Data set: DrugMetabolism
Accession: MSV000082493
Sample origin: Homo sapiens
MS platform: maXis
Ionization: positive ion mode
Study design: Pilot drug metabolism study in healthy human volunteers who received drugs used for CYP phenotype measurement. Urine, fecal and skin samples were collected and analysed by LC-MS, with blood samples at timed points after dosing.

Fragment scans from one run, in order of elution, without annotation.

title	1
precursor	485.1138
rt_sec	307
m/z | relative abundance
:--- | :---
485.117 | 100
263.240 | 75
450.349 | 57
482.304 | 56
245.234 | 55
171.140 | 52
213.045 | 52
431.325 | 52
448.356 | 51
413.241 | 49
414.358 | 48
429.340 | 48
167.101 | 43
264.289 | 43
279.228 | 43
311.297 | 42
371.336 | 41
187.130 | 40
95.086 | 39
173.134 | 39
260.130 | 39
279.105 | 39
407.374 | 39
141.127 | 38
453.258 | 38
482.814 | 38
483.238 | 38
129.123 | 35
$$$$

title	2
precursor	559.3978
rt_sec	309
m/z | relative abundance
:--- | :---
559.397 | 100
557.379 | 24
520.324 | 12
523.326 | 10
330.140 | 8
252.102 | 7
294.233 | 7
148.076 | 7
108.052 | 6
123.076 | 6
273.198 | 6
402.783 | 6
467.306 | 6
521.223 | 6
155.071 | 6
522.419 | 6
481.255 | 6
539.340 | 5
406.152 | 5
515.294 | 5
556.368 | 5
278.240 | 5
521.256 | 5
422.939 | 5
169.036 | 5
217.117 | 5
283.127 | 5
395.341 | 5
$$$$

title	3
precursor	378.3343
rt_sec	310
m/z | relative abundance
:--- | :---
378.331 | 100
376.180 | 20
341.285 | 12
376.310 | 9
149.996 | 9
215.181 | 8
337.016 | 8
209.073 | 8
362.309 | 8
222.767 | 7
312.273 | 7
163.143 | 6
$$$$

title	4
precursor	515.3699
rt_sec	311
m/z | relative abundance
:--- | :---
515.368 | 100
513.360 | 36
478.292 | 14
512.324 | 10
288.167 | 10
402.222 | 9
119.079 | 9
408.332 | 9
102.073 | 9
325.242 | 9
197.153 | 9
159.120 | 8
513.280 | 8
245.190 | 8
500.378 | 8
227.024 | 8
249.913 | 8
206.947 | 8
257.264 | 8
474.259 | 8
405.296 | 7
459.408 | 7
290.188 | 7
451.231 | 7
477.245 | 7
481.369 | 7
408.170 | 7
474.386 | 7
$$$$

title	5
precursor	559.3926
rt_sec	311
m/z | relative abundance
:--- | :---
557.378 | 100
559.398 | 69
337.238 | 30
491.209 | 13
505.428 | 13
520.303 | 13
347.984 | 13
145.104 | 12
173.121 | 12
523.111 | 12
512.270 | 12
254.079 | 12
322.321 | 11
557.317 | 11
80.946 | 10
336.226 | 10
489.287 | 10
496.255 | 10
213.070 | 10
440.183 | 10
461.240 | 10
208.137 | 10
251.205 | 10
503.307 | 10
556.367 | 10
531.381 | 9
339.268 | 9
409.371 | 9
$$$$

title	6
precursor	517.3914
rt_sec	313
m/z | relative abundance
:--- | :---
499.374 | 100
515.372 | 55
463.356 | 40
517.385 | 33
515.323 | 27
311.268 | 25
514.354 | 21
223.169 | 19
295.193 | 19
383.296 | 16
437.347 | 15
501.384 | 15
330.252 | 14
333.275 | 13
442.366 | 13
379.765 | 13
391.929 | 13
417.144 | 13
287.195 | 12
452.353 | 12
187.145 | 12
245.223 | 12
270.237 | 12
173.132 | 12
394.297 | 12
431.243 | 12
139.111 | 11
415.354 | 11
$$$$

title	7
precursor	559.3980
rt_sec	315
m/z | relative abundance
:--- | :---
559.396 | 100
557.387 | 19
339.245 | 6
347.170 | 6
539.356 | 6
470.243 | 5
337.233 | 4
530.281 | 4
361.216 | 4
139.035 | 4
181.050 | 4
230.140 | 4
372.049 | 4
282.108 | 4
543.412 | 4
115.041 | 4
452.268 | 4
485.816 | 4
511.398 | 4
340.245 | 4
354.185 | 4
394.131 | 4
417.253 | 3
521.414 | 3
284.299 | 3
403.284 | 3
117.092 | 3
149.139 | 3
$$$$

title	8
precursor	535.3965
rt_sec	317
m/z | relative abundance
:--- | :---
535.396 | 100
339.250 | 52
533.386 | 28
340.259 | 13
519.401 | 8
521.420 | 6
499.382 | 5
341.253 | 5
303.264 | 5
391.293 | 5
501.394 | 5
391.371 | 4
517.385 | 4
162.906 | 4
312.247 | 4
403.361 | 4
113.097 | 4
361.308 | 4
502.399 | 4
379.284 | 4
463.346 | 4
497.318 | 4
532.393 | 4
249.181 | 3
469.522 | 3
159.117 | 3
291.026 | 3
533.322 | 3
$$$$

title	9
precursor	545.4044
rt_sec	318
m/z | relative abundance
:--- | :---
545.403 | 100
543.400 | 14
511.331 | 6
507.308 | 6
193.007 | 6
323.269 | 5
447.401 | 5
217.190 | 4
235.004 | 4
513.371 | 4
309.225 | 4
403.303 | 4
460.413 | 4
259.166 | 4
389.283 | 4
119.083 | 4
250.003 | 4
281.242 | 4
158.964 | 3
281.080 | 3
376.285 | 3
198.864 | 3
205.017 | 3
434.335 | 3
277.205 | 3
337.176 | 3
259.124 | 3
436.360 | 3
$$$$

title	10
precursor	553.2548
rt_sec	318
m/z | relative abundance
:--- | :---
553.252 | 100
550.630 | 50
551.630 | 31
519.399 | 20
551.397 | 16
551.322 | 15
207.176 | 13
249.185 | 11
279.230 | 11
519.305 | 10
535.393 | 9
169.102 | 9
361.251 | 9
439.709 | 9
221.140 | 9
97.098 | 8
301.016 | 8
253.070 | 8
170.990 | 8
99.080 | 8
334.195 | 7
347.166 | 7
544.850 | 7
550.537 | 7
154.996 | 7
151.148 | 7
483.443 | 7
217.203 | 7
$$$$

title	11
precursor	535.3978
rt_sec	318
m/z | relative abundance
:--- | :---
535.397 | 100
339.250 | 49
340.254 | 14
533.374 | 11
279.226 | 6
532.364 | 5
519.416 | 5
519.381 | 4
521.410 | 4
501.395 | 3
277.215 | 3
341.253 | 3
331.261 | 3
363.293 | 3
503.408 | 3
339.171 | 2
517.391 | 2
373.268 | 2
483.387 | 2
457.361 | 2
499.341 | 2
391.295 | 2
253.070 | 2
177.091 | 2
123.123 | 2
184.167 | 2
375.366 | 2
167.181 | 2
$$$$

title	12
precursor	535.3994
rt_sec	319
m/z | relative abundance
:--- | :---
535.394 | 100
339.250 | 65
533.381 | 23
340.258 | 16
533.331 | 14
151.146 | 8
327.252 | 7
347.299 | 7
532.370 | 7
501.289 | 7
341.255 | 7
499.341 | 7
158.971 | 6
521.424 | 6
371.290 | 6
363.289 | 6
323.154 | 6
123.115 | 6
403.362 | 5
501.354 | 5
165.164 | 5
449.337 | 5
483.393 | 5
111.042 | 5
337.172 | 5
391.292 | 5
499.381 | 5
419.311 | 5
$$$$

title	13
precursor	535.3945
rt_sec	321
m/z | relative abundance
:--- | :---
535.397 | 100
533.384 | 95
503.410 | 43
521.421 | 41
339.258 | 38
391.362 | 30
499.381 | 24
281.247 | 20
279.234 | 18
417.372 | 17
253.139 | 16
255.151 | 13
375.380 | 12
340.249 | 12
379.283 | 12
405.377 | 12
150.863 | 11
497.310 | 10
153.125 | 10
344.283 | 10
179.179 | 9
501.288 | 9
283.179 | 9
195.141 | 9
361.280 | 9
361.235 | 9
483.383 | 9
502.379 | 8
$$$$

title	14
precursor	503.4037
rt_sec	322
m/z | relative abundance
:--- | :---
503.406 | 100
467.309 | 72
501.359 | 72
485.399 | 64
321.236 | 62
224.085 | 45
279.083 | 44
387.334 | 43
374.307 | 42
233.086 | 40
249.162 | 39
287.150 | 39
389.313 | 39
300.829 | 37
353.314 | 37
95.086 | 36
121.104 | 36
135.106 | 36
285.262 | 36
424.380 | 36
483.430 | 36
293.176 | 35
500.385 | 35
271.175 | 34
401.375 | 33
443.391 | 32
467.121 | 32
467.393 | 32
$$$$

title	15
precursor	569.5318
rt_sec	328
m/z | relative abundance
:--- | :---
569.530 | 100
566.578 | 35
532.447 | 27
549.455 | 26
393.375 | 21
533.327 | 18
550.462 | 17
283.277 | 16
83.085 | 15
299.299 | 14
566.438 | 14
392.357 | 13
525.306 | 13
555.448 | 13
567.409 | 13
499.451 | 12
536.352 | 12
535.339 | 12
407.320 | 11
327.336 | 11
391.184 | 11
531.437 | 11
551.464 | 11
567.368 | 11
324.263 | 10
141.095 | 10
405.382 | 9
253.235 | 9
$$$$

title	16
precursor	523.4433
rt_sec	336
m/z | relative abundance
:--- | :---
505.428 | 100
503.408 | 54
521.424 | 39
487.414 | 32
521.366 | 31
502.395 | 30
467.391 | 24
506.422 | 23
147.115 | 21
471.415 | 21
263.235 | 21
243.175 | 20
469.405 | 20
129.055 | 20
203.130 | 19
472.418 | 19
231.213 | 19
502.426 | 19
251.200 | 18
504.407 | 18
179.148 | 18
273.257 | 18
123.119 | 17
163.151 | 17
127.073 | 16
293.245 | 16
137.137 | 16
153.129 | 16
$$$$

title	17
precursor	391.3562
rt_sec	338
m/z | relative abundance
:--- | :---
123.115 | 100
389.303 | 84
109.099 | 83
335.293 | 79
249.259 | 63
389.237 | 63
275.200 | 53
279.237 | 53
235.238 | 50
321.283 | 49
293.241 | 46
375.332 | 46
185.009 | 44
306.175 | 43
195.142 | 41
332.777 | 41
345.984 | 40
207.174 | 39
208.874 | 39
126.134 | 37
201.156 | 36
148.005 | 34
251.211 | 34
322.293 | 34
345.355 | 31
357.274 | 31
373.350 | 29
145.100 | 27
$$$$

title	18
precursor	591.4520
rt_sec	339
m/z | relative abundance
:--- | :---
591.459 | 100
589.444 | 89
588.555 | 46
575.469 | 33
577.482 | 31
557.455 | 29
277.213 | 26
279.232 | 25
339.247 | 25
389.355 | 22
316.199 | 18
559.465 | 17
588.433 | 17
139.109 | 15
417.384 | 15
553.441 | 15
175.146 | 14
449.352 | 14
187.141 | 13
405.378 | 13
203.128 | 13
283.095 | 13
539.440 | 13
471.341 | 13
278.227 | 13
433.354 | 12
481.383 | 12
189.106 | 12
$$$$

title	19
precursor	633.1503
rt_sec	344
m/z | relative abundance
:--- | :---
633.149 | 100
631.457 | 10
373.101 | 5
355.072 | 5
356.067 | 4
473.370 | 4
374.101 | 4
371.101 | 4
629.447 | 4
223.061 | 4
447.125 | 4
372.093 | 4
298.084 | 3
360.074 | 3
613.481 | 3
631.313 | 3
225.042 | 3
357.070 | 3
224.061 | 3
597.376 | 3
631.386 | 3
358.264 | 3
615.462 | 3
299.259 | 2
423.340 | 2
373.914 | 2
318.167 | 2
490.363 | 2
$$$$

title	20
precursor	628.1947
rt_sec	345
m/z | relative abundance
:--- | :---
355.068 | 100
371.101 | 90
223.064 | 71
299.061 | 46
356.067 | 40
372.104 | 38
357.065 | 26
281.051 | 25
297.079 | 19
445.131 | 18
268.976 | 13
373.101 | 12
591.399 | 12
225.057 | 12
429.086 | 12
359.029 | 10
300.057 | 10
341.016 | 9
431.082 | 9
365.179 | 8
391.305 | 8
100.117 | 8
266.927 | 8
266.994 | 7
282.051 | 7
143.062 | 7
230.048 | 7
383.166 | 7
$$$$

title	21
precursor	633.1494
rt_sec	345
m/z | relative abundance
:--- | :---
633.150 | 100
631.461 | 6
373.096 | 5
357.067 | 4
355.061 | 3
615.458 | 3
335.219 | 2
630.466 | 2
223.068 | 2
356.067 | 2
321.240 | 2
358.067 | 2
208.028 | 2
373.057 | 2
372.105 | 2
447.122 | 2
299.061 | 2
425.364 | 2
449.121 | 2
593.440 | 2
225.069 | 1
357.167 | 1
613.442 | 1
631.400 | 1
237.079 | 1
305.908 | 1
149.043 | 1
187.001 | 1
$$$$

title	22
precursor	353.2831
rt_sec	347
m/z | relative abundance
:--- | :---
353.279 | 100
331.298 | 13
131.090 | 13
313.289 | 12
236.056 | 10
293.261 | 8
169.107 | 7
351.210 | 7
83.086 | 7
95.006 | 6
148.085 | 6
135.118 | 6
306.333 | 5
77.005 | 5
324.326 | 4
$$$$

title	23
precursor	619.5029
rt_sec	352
m/z | relative abundance
:--- | :---
617.475 | 100
337.234 | 13
339.247 | 8
616.464 | 7
540.003 | 7
340.252 | 5
$$$$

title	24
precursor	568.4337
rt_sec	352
m/z | relative abundance
:--- | :---
565.575 | 100
566.399 | 93
310.308 | 91
476.358 | 91
279.234 | 77
565.400 | 58
549.385 | 58
566.576 | 57
282.276 | 46
187.117 | 36
199.156 | 34
287.157 | 32
477.362 | 32
219.208 | 31
531.336 | 31
97.102 | 29
141.062 | 29
157.098 | 28
195.118 | 28
319.205 | 28
110.104 | 28
175.154 | 28
281.250 | 28
145.097 | 27
114.067 | 26
193.152 | 26
161.126 | 26
171.120 | 26
$$$$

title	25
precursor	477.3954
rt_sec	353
m/z | relative abundance
:--- | :---
443.379 | 100
441.372 | 84
423.373 | 68
459.379 | 64
475.376 | 56
151.109 | 47
190.911 | 46
319.224 | 46
153.130 | 45
235.204 | 44
293.249 | 42
327.224 | 38
138.908 | 36
137.044 | 35
251.165 | 35
206.157 | 34
393.293 | 34
417.295 | 34
217.188 | 32
244.847 | 32
381.352 | 32
160.989 | 31
189.173 | 30
181.116 | 29
335.281 | 29
389.314 | 29
80.946 | 28
199.150 | 28
$$$$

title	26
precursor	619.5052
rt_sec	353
m/z | relative abundance
:--- | :---
617.474 | 100
339.249 | 18
337.234 | 16
540.004 | 12
616.463 | 10
477.987 | 7
475.999 | 6
329.954 | 6
558.017 | 5
393.965 | 4
413.972 | 4
248.912 | 3
333.950 | 3
245.932 | 3
$$$$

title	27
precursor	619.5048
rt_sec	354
m/z | relative abundance
:--- | :---
617.475 | 100
540.005 | 14
339.250 | 14
337.232 | 10
616.464 | 9
338.230 | 4
319.224 | 3
$$$$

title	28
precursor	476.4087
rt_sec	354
m/z | relative abundance
:--- | :---
476.404 | 100
417.363 | 13
441.381 | 10
329.240 | 9
129.090 | 9
143.068 | 9
80.944 | 8
117.069 | 8
213.057 | 8
285.205 | 8
303.832 | 8
174.933 | 8
215.147 | 8
351.246 | 8
153.090 | 8
249.069 | 7
261.902 | 7
331.242 | 7
207.209 | 7
409.325 | 7
473.397 | 7
189.161 | 7
263.172 | 7
207.128 | 6
311.117 | 6
304.161 | 6
362.189 | 6
408.118 | 6
$$$$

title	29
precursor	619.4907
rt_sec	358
m/z | relative abundance
:--- | :---
619.492 | 100
339.249 | 18
617.475 | 13
340.252 | 4
540.005 | 2
337.235 | 2
616.464 | 2
477.987 | 1
475.998 | 1
393.966 | 1
338.243 | 1
$$$$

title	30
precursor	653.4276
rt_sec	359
m/z | relative abundance
:--- | :---
391.200 | 100
393.192 | 42
373.186 | 38
371.171 | 20
392.194 | 19
653.419 | 18
375.184 | 15
281.244 | 13
299.254 | 11
389.182 | 11
619.442 | 11
374.182 | 11
317.274 | 9
283.080 | 7
279.229 | 7
263.231 | 6
199.003 | 6
245.223 | 6
355.180 | 6
651.386 | 6
376.185 | 5
449.283 | 5
617.526 | 5
551.371 | 5
417.344 | 4
621.444 | 4
394.199 | 4
469.358 | 4
$$$$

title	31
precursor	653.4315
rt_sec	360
m/z | relative abundance
:--- | :---
391.196 | 100
653.429 | 43
393.192 | 38
373.188 | 36
392.202 | 21
299.255 | 16
263.237 | 12
353.157 | 10
375.183 | 9
407.187 | 8
279.222 | 7
271.082 | 6
579.486 | 6
617.416 | 6
621.445 | 6
167.144 | 6
390.179 | 5
505.430 | 5
650.432 | 5
299.112 | 5
389.184 | 5
228.041 | 5
284.089 | 5
371.181 | 5
143.000 | 5
163.156 | 5
317.272 | 5
321.318 | 5
$$$$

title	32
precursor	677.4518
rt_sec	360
m/z | relative abundance
:--- | :---
641.471 | 100
361.232 | 51
642.477 | 36
677.455 | 14
362.237 | 11
325.210 | 9
643.462 | 9
639.463 | 7
597.385 | 6
675.419 | 5
135.080 | 5
185.010 | 4
421.186 | 4
675.092 | 4
634.414 | 4
244.169 | 4
367.103 | 4
447.121 | 4
537.415 | 4
415.763 | 4
293.173 | 4
642.425 | 4
644.491 | 4
674.500 | 4
534.293 | 4
621.454 | 4
675.366 | 4
211.114 | 3
$$$$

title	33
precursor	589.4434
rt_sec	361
m/z | relative abundance
:--- | :---
589.443 | 100
587.553 | 12
337.230 | 8
587.429 | 4
123.114 | 4
299.133 | 4
300.140 | 4
587.500 | 4
169.125 | 3
457.354 | 3
586.439 | 3
289.235 | 2
277.227 | 2
348.046 | 2
547.351 | 2
281.044 | 2
343.213 | 2
150.135 | 2
151.114 | 2
335.213 | 2
545.368 | 2
546.328 | 2
455.351 | 2
562.328 | 2
213.023 | 2
398.973 | 2
492.958 | 2
495.319 | 2
$$$$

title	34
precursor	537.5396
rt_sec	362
m/z | relative abundance
:--- | :---
282.278 | 100
537.535 | 76
299.305 | 63
281.292 | 24
283.283 | 15
300.319 | 7
280.263 | 6
499.444 | 6
489.813 | 6
499.376 | 5
516.454 | 5
520.391 | 5
520.537 | 5
534.455 | 5
457.381 | 5
485.493 | 5
491.811 | 4
535.452 | 4
207.172 | 4
318.219 | 4
198.863 | 4
294.170 | 4
497.354 | 4
201.864 | 4
180.038 | 4
372.095 | 4
364.263 | 4
423.155 | 4
$$$$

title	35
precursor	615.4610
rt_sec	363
m/z | relative abundance
:--- | :---
615.461 | 100
339.248 | 42
337.238 | 28
335.219 | 17
613.446 | 9
299.259 | 7
341.202 | 6
579.501 | 6
317.216 | 6
613.570 | 6
336.221 | 6
319.208 | 5
340.257 | 5
613.373 | 5
145.103 | 5
612.437 | 5
338.242 | 5
149.101 | 4
447.380 | 4
563.507 | 4
576.321 | 4
559.538 | 3
613.315 | 3
600.347 | 3
243.208 | 3
237.110 | 3
607.909 | 3
337.182 | 3
$$$$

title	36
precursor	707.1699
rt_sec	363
m/z | relative abundance
:--- | :---
707.171 | 100
447.119 | 4
356.071 | 4
431.090 | 3
299.058 | 3
355.071 | 3
430.096 | 3
373.099 | 2
374.101 | 2
372.097 | 2
371.108 | 2
357.052 | 2
641.470 | 2
446.121 | 2
223.062 | 2
300.060 | 2
646.421 | 2
282.042 | 2
676.421 | 2
357.085 | 1
587.370 | 1
301.072 | 1
504.108 | 1
445.090 | 1
209.030 | 1
267.069 | 1
669.021 | 1
691.681 | 1
$$$$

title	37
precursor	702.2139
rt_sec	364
m/z | relative abundance
:--- | :---
371.100 | 100
355.069 | 72
223.062 | 48
372.102 | 32
429.085 | 31
445.120 | 28
356.072 | 27
359.029 | 26
299.060 | 24
373.095 | 18
341.015 | 15
663.449 | 15
357.072 | 14
664.454 | 14
430.087 | 14
297.084 | 13
225.041 | 13
224.065 | 12
281.048 | 12
207.028 | 12
431.084 | 12
446.126 | 11
267.008 | 9
447.128 | 8
300.076 | 7
285.007 | 7
344.015 | 6
359.230 | 6
$$$$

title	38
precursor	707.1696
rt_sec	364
m/z | relative abundance
:--- | :---
707.171 | 100
373.099 | 6
372.104 | 5
357.068 | 4
371.099 | 4
361.027 | 3
447.120 | 3
374.108 | 3
431.082 | 2
446.116 | 2
356.068 | 2
668.495 | 2
429.090 | 2
224.065 | 2
299.069 | 2
225.041 | 1
359.030 | 1
297.093 | 1
375.110 | 1
223.062 | 1
343.007 | 1
445.109 | 1
300.060 | 1
282.047 | 1
226.074 | 1
448.114 | 1
705.367 | 1
285.011 | 1
$$$$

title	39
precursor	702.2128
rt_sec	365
m/z | relative abundance
:--- | :---
355.070 | 100
371.099 | 69
223.059 | 42
372.101 | 41
359.029 | 35
429.086 | 30
356.072 | 28
445.117 | 26
285.006 | 20
297.083 | 17
373.089 | 17
430.083 | 16
299.066 | 16
663.454 | 14
341.023 | 13
281.050 | 12
266.995 | 11
224.064 | 11
559.512 | 11
225.041 | 9
431.082 | 8
665.461 | 8
361.234 | 8
447.119 | 7
147.064 | 7
504.104 | 7
357.070 | 7
446.118 | 6
$$$$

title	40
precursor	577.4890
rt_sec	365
m/z | relative abundance
:--- | :---
559.474 | 100
561.483 | 51
575.502 | 49
391.357 | 35
575.463 | 32
279.234 | 31
560.470 | 31
163.111 | 31
405.375 | 29
277.210 | 28
307.259 | 24
574.449 | 23
577.482 | 23
291.225 | 21
392.354 | 20
333.280 | 19
543.482 | 18
406.365 | 18
175.148 | 18
189.111 | 18
505.460 | 18
523.450 | 18
574.510 | 18
525.457 | 17
541.455 | 16
199.168 | 16
263.241 | 16
194.114 | 16
$$$$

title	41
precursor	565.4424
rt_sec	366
m/z | relative abundance
:--- | :---
565.443 | 100
562.498 | 43
327.339 | 29
563.491 | 26
299.307 | 23
168.849 | 19
546.498 | 18
282.281 | 18
310.313 | 17
563.372 | 17
525.392 | 16
563.455 | 16
309.322 | 15
263.228 | 15
528.481 | 15
562.429 | 15
357.355 | 14
279.231 | 14
400.732 | 13
375.365 | 12
200.153 | 12
418.334 | 12
141.131 | 11
300.315 | 11
527.458 | 11
246.232 | 11
135.118 | 11
179.140 | 11
$$$$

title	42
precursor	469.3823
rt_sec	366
m/z | relative abundance
:--- | :---
469.389 | 100
433.405 | 16
221.006 | 11
109.099 | 11
426.210 | 10
467.358 | 10
387.334 | 9
466.810 | 9
139.147 | 9
77.005 | 9
219.180 | 8
229.885 | 8
80.946 | 8
467.454 | 8
467.239 | 8
216.926 | 8
275.078 | 8
411.179 | 8
212.240 | 7
294.143 | 7
443.111 | 7
157.087 | 7
410.968 | 7
123.075 | 7
295.129 | 7
409.981 | 7
253.095 | 7
467.207 | 7
$$$$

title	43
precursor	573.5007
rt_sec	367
m/z | relative abundance
:--- | :---
573.497 | 100
559.475 | 23
299.191 | 10
461.365 | 9
541.461 | 9
458.367 | 9
279.238 | 7
322.238 | 7
459.389 | 7
443.388 | 7
157.085 | 6
571.432 | 6
511.428 | 6
570.410 | 6
165.127 | 6
224.155 | 6
427.357 | 6
477.403 | 6
161.019 | 6
221.230 | 6
365.288 | 6
121.096 | 5
221.907 | 5
265.211 | 5
359.358 | 5
405.370 | 5
406.172 | 5
532.999 | 5
$$$$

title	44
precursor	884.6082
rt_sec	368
m/z | relative abundance
:--- | :---
884.611 | 100
722.554 | 4
552.424 | 2
559.515 | 2
494.928 | 2
353.266 | 2
870.674 | 2
384.194 | 2
512.736 | 2
301.011 | 2
461.341 | 2
90.972 | 2
423.171 | 2
339.267 | 2
365.100 | 2
648.440 | 2
695.403 | 2
317.098 | 2
506.275 | 2
675.038 | 2
722.371 | 2
647.601 | 2
691.402 | 2
770.283 | 2
263.090 | 2
469.384 | 2
779.201 | 2
841.396 | 2
$$$$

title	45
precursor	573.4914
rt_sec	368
m/z | relative abundance
:--- | :---
559.478 | 100
529.463 | 47
378.280 | 45
147.086 | 43
277.215 | 43
419.386 | 43
541.465 | 43
403.352 | 39
195.965 | 37
261.220 | 35
417.331 | 35
159.120 | 34
263.235 | 34
319.235 | 34
295.002 | 32
571.425 | 32
209.197 | 31
197.137 | 30
405.311 | 30
333.807 | 30
207.153 | 29
243.174 | 29
149.129 | 28
184.886 | 28
400.022 | 28
557.367 | 28
445.373 | 27
232.036 | 26
$$$$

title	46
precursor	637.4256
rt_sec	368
m/z | relative abundance
:--- | :---
601.444 | 100
602.445 | 42
635.423 | 29
635.372 | 19
359.217 | 14
277.218 | 13
579.385 | 12
361.230 | 11
603.448 | 11
325.977 | 11
351.178 | 11
283.100 | 10
311.285 | 10
489.428 | 10
253.146 | 10
255.125 | 10
132.016 | 10
253.115 | 9
445.327 | 9
575.987 | 9
635.511 | 9
402.377 | 9
504.123 | 9
283.259 | 8
289.901 | 8
335.137 | 8
593.985 | 8
598.378 | 8
$$$$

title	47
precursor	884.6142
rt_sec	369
m/z | relative abundance
:--- | :---
884.606 | 100
546.536 | 11
581.508 | 6
882.253 | 6
301.824 | 6
403.775 | 6
650.346 | 5
711.492 | 5
360.157 | 5
601.432 | 5
493.246 | 5
841.499 | 5
176.074 | 5
867.561 | 5
675.038 | 5
715.353 | 5
432.058 | 4
453.950 | 4
745.351 | 4
871.843 | 4
376.205 | 4
794.643 | 4
546.051 | 4
584.067 | 4
590.344 | 4
719.335 | 4
723.538 | 4
294.964 | 4
$$$$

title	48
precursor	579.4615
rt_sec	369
m/z | relative abundance
:--- | :---
579.458 | 100
559.469 | 33
543.479 | 12
405.373 | 10
576.475 | 8
561.492 | 8
562.493 | 7
307.264 | 7
403.355 | 6
149.099 | 6
525.470 | 5
544.494 | 5
541.456 | 5
545.459 | 5
449.359 | 5
223.164 | 4
527.481 | 4
153.096 | 4
389.381 | 4
527.521 | 4
413.363 | 4
125.093 | 4
133.976 | 4
523.458 | 4
545.495 | 4
137.059 | 3
560.454 | 3
305.334 | 3
$$$$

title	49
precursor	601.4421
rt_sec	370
m/z | relative abundance
:--- | :---
599.466 | 100
598.443 | 17
460.375 | 12
320.231 | 9
450.378 | 9
562.518 | 9
597.427 | 9
527.405 | 9
264.243 | 8
485.990 | 8
184.142 | 8
195.067 | 8
261.221 | 8
291.913 | 8
300.248 | 8
473.400 | 8
521.354 | 8
181.154 | 7
337.140 | 7
80.941 | 7
562.477 | 7
282.250 | 7
598.584 | 7
173.113 | 6
301.256 | 6
447.202 | 6
563.504 | 6
175.103 | 6
$$$$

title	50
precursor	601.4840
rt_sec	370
m/z | relative abundance
:--- | :---
601.476 | 100
599.458 | 66
564.493 | 11
245.225 | 10
569.435 | 10
583.009 | 10
204.181 | 9
161.129 | 8
219.169 | 8
321.232 | 8
437.232 | 8
563.476 | 8
599.313 | 8
193.158 | 7
546.357 | 7
80.949 | 7
153.093 | 7
186.165 | 7
302.236 | 7
317.265 | 7
552.354 | 7
322.288 | 7
336.154 | 7
370.824 | 7
356.194 | 6
148.122 | 6
313.262 | 6
364.338 | 6
$$$$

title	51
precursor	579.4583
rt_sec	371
m/z | relative abundance
:--- | :---
579.458 | 100
559.469 | 16
577.478 | 14
543.474 | 13
561.481 | 12
541.465 | 7
263.232 | 6
562.514 | 6
477.383 | 5
523.464 | 5
560.451 | 5
162.135 | 4
293.247 | 4
545.503 | 4
521.353 | 4
151.108 | 4
544.459 | 4
405.361 | 3
576.453 | 3
155.104 | 3
387.356 | 3
499.483 | 3
139.113 | 3
164.964 | 3
117.070 | 3
515.480 | 3
197.150 | 3
279.233 | 3
$$$$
